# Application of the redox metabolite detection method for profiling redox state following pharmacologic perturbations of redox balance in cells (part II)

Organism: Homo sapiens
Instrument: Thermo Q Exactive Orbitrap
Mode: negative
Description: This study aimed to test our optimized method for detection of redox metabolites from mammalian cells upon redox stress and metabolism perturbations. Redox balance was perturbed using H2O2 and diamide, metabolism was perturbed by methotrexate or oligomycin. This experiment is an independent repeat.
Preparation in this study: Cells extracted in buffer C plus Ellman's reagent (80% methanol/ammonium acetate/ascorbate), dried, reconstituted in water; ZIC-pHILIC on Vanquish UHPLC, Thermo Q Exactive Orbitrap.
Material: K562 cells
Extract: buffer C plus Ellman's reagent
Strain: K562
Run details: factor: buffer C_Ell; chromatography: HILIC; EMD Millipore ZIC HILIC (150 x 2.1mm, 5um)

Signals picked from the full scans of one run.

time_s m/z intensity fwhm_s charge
479 171.078 7.1e4 15 -
479 348.056 5.9e4 7 -
481 326.074 7.5e4 9 -
482 91.022 8.9e5 7 -
482 374.013 2.7e5 40 -
482 243.062 1.5e5 11 -
482 173.082 1.4e5 13 -
482 185.112 1.2e5 117 -
482 227.104 8.8e4 70 -
484 133.014 1.8e5 28 -
484 343.089 1.1e5 12 -
484 319.030 8.9e4 8 -
484 349.014 8.3e4 21 -
484 325.041 8.3e4 11 -
484 363.020 6.3e4 9 -
484 289.057 6.0e4 13 -
484 283.022 5.9e4 16 -
485 245.114 1.8e5 11 -
485 303.059 1.4e5 9 -
486 365.993 9.9e5 23 1
486 351.075 4.5e5 9 1
486 455.081 1.8e5 10 1
486 315.034 1.2e5 12 -
486 295.886 1.1e5 60 -
486 352.053 8.8e4 12 -
486 395.045 6.2e4 13 -
487 335.051 1.0e6 8 1
487 257.042 2.1e5 10 -
488 377.059 4.0e5 11 1
488 373.063 3.2e5 14 -
488 353.036 2.8e5 11 1
488 421.074 1.8e5 9 1
488 357.033 1.7e5 11 1
488 377.035 1.3e5 11 1
488 168.018 1.0e5 11 -
488 350.078 9.7e4 9 -
490 349.040 2.7e5 12 1
490 297.883 9.3e4 14 -
490 333.069 9.2e4 7 -
490 449.069 8.1e4 11 -
490 362.042 6.8e4 5 -
490 145.051 6.6e4 43 -
490 398.006 6.5e4 8 -
490 374.059 6.2e4 12 -
490 122.025 6.2e4 102 -
491 363.038 2.3e5 12 -
491 524.987 1.4e5 8 -
491 413.072 8.7e4 8 -
492 335.043 9.3e5 15 1
492 211.001 5.0e5 11 -
492 503.006 2.7e5 9 1
492 369.014 2.4e5 14 -
492 352.094 2.4e5 12 -
492 334.047 2.3e5 14 -
492 197.976 2.2e5 15 -
492 203.054 2.1e5 13 -
492 337.059 1.5e5 9 -
492 531.000 1.2e5 22 1
492 157.012 1.2e5 9 -
492 357.068 1.2e5 6 -
492 380.987 9.1e4 26 -
492 223.029 8.8e4 11 -
492 329.073 7.6e4 6 -
492 365.054 7.4e4 6 -
492 585.025 7.4e4 10 -
492 339.057 6.4e4 13 -
492 381.049 6.3e4 11 -
492 382.089 6.3e4 11 -
492 416.917 6.0e4 4 -
494 481.023 2.9e5 12 1
495 278.057 9.2e5 11 1
495 306.052 5.2e5 11 -
495 324.099 5.2e5 11 -
495 563.043 5.1e5 7 1
495 75.009 4.7e5 60 -
495 341.019 4.1e5 10 -
495 309.064 2.6e5 9 -
495 463.013 1.6e5 12 1
495 405.008 1.5e5 13 -
495 418.996 1.5e5 9 -
495 355.106 1.5e5 9 -
495 235.171 1.2e5 12 -
495 664.120 1.2e5 10 1
495 475.011 1.1e5 11 -
495 391.001 1.0e5 7 -
495 308.068 8.6e4 8 -
495 496.992 7.7e4 9 -
495 552.982 7.7e4 9 -
495 185.987 7.6e4 24 -
495 326.188 6.5e4 11 -
495 436.950 6.0e4 5 -
496 313.024 3.5e5 9 -
496 529.000 2.3e5 10 1
496 323.008 6.4e4 6 -
497 257.982 9.1e5 4 -
497 678.958 9.0e5 17 -
497 143.108 8.0e5 22 -
497 306.985 6.4e5 4 -
497 672.942 2.0e5 13 -
497 659.973 1.8e5 7 -
